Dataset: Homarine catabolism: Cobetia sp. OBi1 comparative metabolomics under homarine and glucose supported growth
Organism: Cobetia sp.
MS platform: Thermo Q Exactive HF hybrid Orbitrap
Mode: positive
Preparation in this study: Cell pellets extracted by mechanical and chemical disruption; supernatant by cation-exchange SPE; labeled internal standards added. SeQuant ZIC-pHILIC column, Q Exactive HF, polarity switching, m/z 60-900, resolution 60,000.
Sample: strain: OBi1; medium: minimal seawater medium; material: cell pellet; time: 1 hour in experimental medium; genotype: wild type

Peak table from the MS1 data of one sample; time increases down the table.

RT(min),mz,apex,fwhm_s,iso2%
13.16,229.155,1.3e4,21,-
13.16,488.010,1.0e4,12,-
13.16,203.956,8.0e3,35,-
13.18,471.061,1.5e4,12,-
13.18,88.040,1.3e4,10,-
13.20,134.045,5.1e4,12,-
13.20,272.970,3.9e4,108,-
13.20,165.068,3.2e4,125,-
13.20,522.204,2.6e4,18,-
13.20,294.952,1.3e4,63,-
13.20,222.109,9.5e3,5,-
13.20,303.048,9.1e3,13,-
13.21,177.051,7.6e4,10,-
13.21,221.015,6.7e4,10,-
13.21,368.099,4.7e4,140,-
13.21,166.065,4.5e4,135,-
13.21,282.101,3.5e4,25,-
13.21,400.888,2.5e4,59,-
13.21,215.007,1.5e4,9,-
13.21,242.997,1.5e4,11,-
13.21,527.159,1.4e4,17,-
13.21,276.921,1.4e4,25,-
13.21,370.074,1.1e4,12,-
13.21,191.018,9.1e3,36,-
13.21,260.151,8.5e3,36,-
13.21,156.102,8.4e3,20,-
13.21,133.134,8.2e3,40,-
13.23,164.930,2.9e4,24,-
13.23,92.071,2.8e4,139,-
13.23,151.036,1.3e4,98,-
13.23,242.908,1.2e4,29,-
13.23,240.919,8.2e3,35,-
13.25,164.007,3.8e4,158,-
13.25,203.007,1.5e4,45,-
13.25,168.946,1.4e4,44,-
13.25,431.015,1.2e4,88,-
13.25,186.953,1.2e4,92,-
13.25,186.944,9.6e3,59,-
13.25,198.944,9.4e3,20,-
13.27,142.948,5.9e4,42,-
